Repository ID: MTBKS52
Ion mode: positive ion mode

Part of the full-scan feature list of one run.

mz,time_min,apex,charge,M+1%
135.961,1.61,5.1e0,-,-
256.972,1.62,9.2e0,-,-
101.964,1.62,5.1e0,-,-
211.967,1.62,3.1e1,-,-
643.170,1.62,1.1e1,-,-
185.987,1.64,9.5e0,-,-
538.135,1.64,8.1e0,-,-
158.966,1.65,3.0e1,-,-
135.951,1.65,8.1e0,-,-
120.068,1.65,5.1e0,-,-
155.006,1.66,2.4e1,-,-
124.052,1.66,1.6e1,-,-
102.095,1.67,2.3e1,-,-
143.962,1.68,2.6e1,-,-
121.068,1.68,1.8e1,-,-
201.010,1.69,1.0e1,-,-
114.975,1.69,9.1e0,-,-
163.950,1.69,7.1e0,-,-
127.036,1.71,1.1e1,-,-
643.166,1.72,2.2e1,-,-
117.939,1.72,1.5e1,-,-
142.964,1.72,1.5e1,-,-
186.965,1.73,1.6e1,-,-
104.106,1.73,7.8e0,-,-
155.006,1.73,3.1e1,-,-
102.096,1.73,2.3e1,-,-
281.056,1.73,9.1e0,-,-
124.047,1.74,1.6e1,-,-
278.584,1.74,6.1e0,-,-
128.956,1.75,2.8e1,-,-
242.894,1.76,6.1e0,-,-
107.069,1.77,6.1e0,-,-
101.965,1.77,5.1e0,-,-
112.970,1.77,5.1e0,-,-
130.052,1.78,3.3e1,-,-
135.947,1.79,1.2e1,-,-
143.964,1.80,2.2e1,-,-
117.940,1.80,9.1e0,-,-
385.086,1.81,1.8e1,-,-
107.948,1.81,5.1e0,-,-
156.974,1.81,5.1e0,-,-
643.178,1.82,4.1e1,-,-
158.968,1.82,4.0e1,-,-
515.117,1.82,7.1e0,-,-
104.112,1.82,7.1e0,-,-
348.079,1.83,1.5e1,-,-
130.973,1.84,2.6e1,-,-
345.003,1.84,1.2e1,-,-
115.038,1.84,7.1e0,-,-
130.057,1.86,2.0e1,-,-
185.988,1.86,1.5e1,-,-
186.968,1.86,1.4e1,-,-
115.967,1.87,1.4e1,-,-
111.024,1.87,8.1e0,-,-
119.052,1.88,4.4e1,-,-
213.982,1.88,3.4e1,-,-
232.003,1.88,2.4e1,-,-
485.134,1.88,1.6e1,-,-
524.206,1.88,1.3e1,-,-
111.977,1.88,5.1e0,-,-
290.980,1.89,3.0e1,-,-
261.975,1.89,1.7e1,-,-
189.962,1.89,3.5e1,-,-
328.162,1.89,2.0e1,-,-
245.994,1.89,8.1e0,-,-
112.964,1.89,7.6e0,-,-
107.075,1.91,9.1e0,-,-
145.012,1.92,1.0e1,-,-
170.049,1.93,3.7e1,-,-
142.051,1.93,2.5e1,-,-
143.960,1.93,1.2e1,-,-
100.510,1.93,6.1e0,-,-
116.074,1.93,6.1e0,-,-
112.969,1.93,5.1e0,-,-
474.251,1.96,6.4e0,-,-
185.947,1.97,1.0e1,-,-
130.974,1.98,2.5e1,-,-
142.967,1.98,1.0e1,-,-
114.978,1.99,7.1e0,-,-
117.950,1.99,7.1e0,-,-
107.079,1.99,5.1e0,-,-
165.055,2.00,9.1e0,-,-
149.962,2.03,5.1e0,-,-
185.984,2.04,1.2e1,-,-
116.070,2.05,1.2e1,-,-
155.010,2.06,3.1e1,-,-
137.049,2.06,1.7e1,-,-
130.970,2.09,2.7e1,-,-
133.060,2.09,5.1e0,-,-
102.097,2.10,1.8e1,-,-
145.969,2.11,1.2e1,-,-
111.022,2.11,2.2e1,-,-
100.511,2.11,8.1e0,-,-
102.958,2.11,6.0e0,-,-
110.024,2.11,5.1e0,-,-
111.982,2.12,1.1e1,-,-
334.169,2.13,4.1e1,-,-
114.973,2.15,1.4e1,-,-
142.973,2.15,1.3e1,-,-
145.932,2.15,1.0e1,-,-
130.973,2.16,3.0e1,-,-
117.937,2.16,6.1e0,-,-
143.963,2.17,1.3e1,-,-
123.045,2.17,6.1e0,-,-
114.978,2.18,9.6e0,-,-
110.020,2.21,7.1e0,-,-
193.936,2.22,6.1e0,-,-
104.111,2.22,5.1e0,-,-
110.023,2.23,7.1e0,-,-
102.095,2.25,2.5e1,-,-
269.120,2.25,1.8e1,-,-
307.074,2.25,1.5e1,-,-
141.003,2.25,5.1e0,-,-
275.106,2.26,7.7e0,-,-
145.055,2.27,5.6e0,-,-
160.081,2.27,4.3e1,-,-
107.072,2.32,5.1e0,-,-
111.022,2.33,2.4e1,-,-
186.963,2.34,2.1e1,-,-
130.971,2.35,3.7e1,-,-
115.967,2.35,1.2e1,-,-
156.971,2.35,8.1e0,-,-
117.940,2.36,5.9e0,-,-
147.077,2.36,5.8e0,-,-
109.033,2.36,5.8e0,-,-
158.003,2.38,1.0e1,-,-
241.888,2.38,8.1e0,-,-
184.998,2.38,9.5e0,-,-
107.073,2.39,5.8e0,-,-
156.982,2.40,6.1e0,-,-
179.056,2.43,2.4e1,-,-
185.991,2.43,1.6e1,-,-
102.020,2.44,9.1e0,-,-
159.966,2.44,7.1e0,-,-
169.054,2.44,2.6e1,-,-
145.933,2.45,1.2e1,-,-
186.963,2.48,2.4e1,-,-
100.515,2.48,1.1e1,-,-
110.023,2.51,7.8e0,-,-
159.973,2.51,6.1e0,-,-
247.967,2.52,3.9e1,-,-
102.094,2.52,2.9e1,-,-
116.072,2.52,6.1e0,-,-
201.012,2.53,1.8e1,-,-
143.965,2.54,1.1e1,-,-
139.969,2.54,9.5e0,-,-
141.001,2.54,6.1e0,-,-
106.999,2.54,5.1e0,-,-
166.000,2.55,1.1e1,-,-
149.063,2.55,3.7e1,-,-
168.098,2.55,1.7e1,-,-
107.052,2.56,1.1e1,-,-
110.022,2.58,8.1e0,-,-
179.076,2.59,1.5e1,-,-
139.963,2.59,1.3e1,-,-
112.018,2.59,8.1e0,-,-
130.974,2.60,3.5e1,-,-
311.136,2.60,2.6e1,-,-
201.016,2.60,1.7e1,-,-
434.166,2.60,3.2e1,-,-
344.098,2.60,1.9e1,-,-
101.509,2.61,5.1e0,-,-
159.963,2.62,8.7e0,-,-
114.974,2.63,1.1e1,-,-
171.993,2.63,6.1e0,-,-
169.061,2.65,9.1e0,-,-
115.964,2.66,1.2e1,-,-
112.975,2.66,8.9e0,-,-
217.102,2.66,8.9e0,-,-
203.142,2.66,2.6e1,-,-
111.022,2.68,2.8e1,-,-
126.966,2.68,5.1e0,-,-
186.961,2.69,2.6e1,-,-
143.959,2.70,1.3e1,-,-
142.961,2.70,9.1e0,-,-
202.113,2.71,2.9e1,-,-
308.094,2.71,2.4e1,-,-
139.968,2.71,1.2e1,-,-
158.086,2.71,8.1e0,-,-
149.957,2.72,9.1e0,-,-
120.089,2.72,6.1e0,-,-
112.019,2.73,1.5e1,-,-
123.047,2.74,5.1e0,-,-
140.955,2.76,6.1e0,-,-
156.970,2.76,5.1e0,-,-
155.003,2.77,2.8e1,-,-
159.970,2.77,1.2e1,-,-
130.971,2.77,4.3e1,-,-
185.990,2.77,1.9e1,-,-
114.966,2.77,9.1e0,-,-
142.969,2.78,1.3e1,-,-
156.006,2.78,1.0e1,-,-
260.169,2.80,2.0e1,-,-
143.961,2.81,1.2e1,-,-
182.985,2.82,2.0e1,-,-
201.016,2.82,1.9e1,-,-
203.143,2.86,4.5e1,-,-
132.105,2.87,9.7e0,-,-
189.131,2.88,1.7e1,-,-
182.991,2.88,1.5e1,-,-
107.072,2.88,8.4e0,-,-
303.894,2.88,8.1e0,-,-
128.958,2.89,4.4e1,-,-
231.973,2.90,6.1e0,-,-
110.023,2.91,8.1e0,-,-
145.972,2.91,7.1e0,-,-
186.962,2.92,2.7e1,-,-
139.966,2.92,1.1e1,-,-
110.017,2.94,6.1e0,-,-
417.246,2.95,1.2e1,-,-
193.933,2.97,6.1e0,-,-
111.985,2.98,1.6e1,-,-
182.984,2.99,2.1e1,-,-
186.960,3.00,3.6e1,-,-
182.963,3.01,9.9e0,-,-
114.971,3.01,9.8e0,-,-
110.023,3.01,7.1e0,-,-
229.162,3.02,1.0e1,-,-
112.964,3.04,1.1e1,-,-
258.893,3.04,8.1e0,-,-
128.958,3.06,3.9e1,-,-
155.005,3.06,3.9e1,-,-
186.964,3.06,3.1e1,-,-
112.019,3.06,1.2e1,-,-
102.095,3.08,3.0e1,-,-
128.955,3.09,4.4e1,-,-
151.039,3.09,8.1e0,-,-
112.975,3.10,7.1e0,-,-
100.014,3.10,6.9e0,-,-
117.941,3.10,5.1e0,-,-
229.155,3.10,2.6e1,-,-
111.981,3.10,1.6e1,-,-
143.962,3.10,1.3e1,-,-
115.969,3.12,1.6e1,-,-
177.056,3.13,6.4e0,-,-
185.989,3.14,2.3e1,-,-
149.954,3.14,9.8e0,-,-
100.511,3.15,1.2e1,-,-
111.024,3.15,3.0e1,-,-
111.021,3.16,2.8e1,-,-
169.977,3.16,1.4e1,-,-
110.020,3.16,1.3e1,-,-
117.938,3.16,5.1e0,-,-
171.147,3.18,6.1e0,-,-
166.090,3.19,9.1e0,-,-
107.075,3.19,8.1e0,-,-
229.161,3.20,1.6e1,-,-
111.986,3.21,1.2e1,-,-
100.514,3.21,1.0e1,-,-
155.007,3.21,3.3e1,-,-
142.968,3.21,1.4e1,-,-
138.982,3.21,5.1e0,-,-
483.051,3.22,3.7e1,-,-
207.068,3.22,1.6e1,-,-
112.019,3.23,1.4e1,-,-
145.933,3.23,8.1e0,-,-
158.001,3.23,8.1e0,-,-
117.963,3.23,6.1e0,-,-
110.023,3.24,1.4e1,-,-
112.518,3.26,5.1e0,-,-
149.956,3.27,8.1e0,-,-
743.218,3.28,5.1e0,-,-
143.955,3.30,9.1e0,-,-
112.019,3.31,1.2e1,-,-
374.233,3.32,1.7e1,-,-
171.068,3.32,1.4e1,-,-
169.047,3.32,7.4e0,-,-
513.067,3.32,1.8e1,-,-
305.156,3.32,9.1e0,-,-
245.008,3.32,6.1e0,-,-
128.956,3.33,4.3e1,-,-
100.514,3.33,1.0e1,-,-
265.160,3.34,3.5e1,-,-
112.958,3.34,6.1e0,-,-
102.094,3.35,2.7e1,-,-
186.965,3.35,2.3e1,-,-
185.991,3.36,1.8e1,-,-
111.025,3.37,2.5e1,-,-
184.983,3.37,7.3e0,-,-
137.980,3.37,8.1e0,-,-
303.882,3.37,7.3e0,-,-
190.056,3.38,1.0e1,-,-
110.021,3.39,1.3e1,-,-
599.167,3.40,1.9e1,-,-
100.511,3.40,1.3e1,-,-
117.957,3.40,1.0e1,-,-
147.047,3.42,2.5e1,-,-
185.985,3.43,2.0e1,-,-
130.968,3.43,4.1e1,-,-
186.963,3.43,3.1e1,-,-
112.961,3.44,8.9e0,-,-
186.963,3.45,3.1e1,-,-
169.979,3.46,1.1e1,-,-
787.226,3.47,2.6e1,-,-
112.023,3.48,1.3e1,-,-
129.954,3.48,6.1e0,-,-
155.004,3.51,4.3e1,-,-
102.093,3.51,2.7e1,-,-
112.017,3.53,1.6e1,-,-
241.886,3.53,8.8e0,-,-
116.072,3.53,5.1e0,-,-
130.971,3.53,3.5e1,-,-
185.994,3.53,1.9e1,-,-
334.041,3.55,4.3e1,-,-
114.970,3.55,1.1e1,-,-
112.968,3.55,7.5e0,-,-
139.956,3.55,6.0e0,-,-
159.967,3.56,7.6e0,-,-
145.930,3.58,7.7e0,-,-
293.117,3.59,1.6e1,-,-
724.064,3.59,9.1e0,-,-
1162.303,3.60,3.5e1,-,-
635.071,3.60,3.1e1,-,-
338.555,3.60,2.1e1,-,-
564.152,3.60,1.8e1,-,-
100.508,3.60,8.1e0,-,-
436.180,3.61,3.4e1,-,-
185.991,3.63,1.5e1,-,-
159.971,3.63,7.1e0,-,-
201.014,3.64,1.8e1,-,-
236.941,3.64,7.1e0,-,-
117.961,3.64,5.1e0,-,-
128.956,3.66,4.3e1,-,-
450.110,3.67,1.2e1,-,-
186.961,3.68,4.1e1,-,-
100.512,3.68,9.0e0,-,-
112.968,3.68,8.1e0,-,-
115.970,3.69,1.1e1,-,-
401.164,3.70,3.8e1,-,-
201.011,3.70,2.4e1,-,-
185.986,3.70,2.3e1,-,-
117.966,3.74,7.1e0,-,-
159.974,3.75,9.1e0,-,-
275.901,3.75,6.1e0,-,-
184.995,3.76,8.2e0,-,-
145.940,3.77,1.1e1,-,-
114.976,3.77,7.1e0,-,-
743.202,3.78,1.7e1,-,-
115.971,3.78,1.6e1,-,-
100.510,3.78,9.1e0,-,-
112.017,3.79,1.4e1,-,-
149.952,3.79,8.1e0,-,-
603.128,3.81,2.9e1,-,-
564.156,3.81,1.8e1,-,-
111.985,3.81,1.4e1,-,-
678.070,3.81,5.1e0,-,-
680.067,3.81,4.3e1,1,69
139.970,3.83,9.1e0,-,-
318.045,3.84,1.2e1,-,-
171.996,3.84,8.1e0,-,-
585.647,3.85,7.1e0,-,-
635.065,3.86,3.6e1,-,-
595.174,3.86,3.2e1,-,-
406.176,3.86,2.8e1,-,-
1215.211,3.86,2.4e1,-,-
102.096,3.86,2.4e1,-,-
614.151,3.86,2.1e1,-,-
461.114,3.86,1.4e1,-,-
1145.316,3.87,4.1e1,-,-
600.612,3.87,2.0e1,-,-
548.145,3.88,4.3e1,-,-
567.821,3.88,1.9e1,-,-
723.091,3.90,2.5e1,-,-
757.190,3.91,1.7e1,-,-
706.098,3.91,9.1e0,-,-
545.049,3.92,2.6e1,-,-
625.164,3.92,1.7e1,-,-
667.089,3.92,3.6e1,-,-
662.072,3.92,1.8e1,-,-
1278.223,3.92,1.1e1,-,-
114.970,3.92,7.9e0,-,-
707.113,3.92,5.1e0,-,-
182.986,3.93,2.2e1,-,-
627.151,3.93,1.7e1,-,-
142.960,3.95,1.0e1,-,-
114.978,3.95,6.6e0,-,-
171.995,3.97,7.1e0,-,-
461.250,3.97,7.0e0,-,-
107.070,3.97,5.1e0,-,-
201.013,3.97,2.0e1,-,-
100.513,3.97,1.6e1,-,-
110.022,3.97,1.2e1,-,-
139.967,3.97,9.1e0,-,-
422.159,3.98,3.1e1,-,-
582.148,3.98,2.3e1,-,-
100.508,3.98,7.1e0,-,-
110.019,3.99,1.6e1,-,-
182.980,4.02,3.1e1,-,-
227.167,4.02,1.6e1,-,-
241.885,4.02,7.1e0,-,-
127.076,4.03,1.5e1,-,-
352.187,4.03,5.9e0,-,-
112.018,4.05,2.0e1,-,-
619.066,4.06,1.8e1,-,-
787.227,4.08,3.9e1,-,-
481.981,4.08,1.7e1,-,-
729.223,4.08,1.1e1,-,-
613.158,4.08,8.1e0,-,-
293.074,4.09,4.3e1,-,-
194.508,4.09,1.3e1,-,-
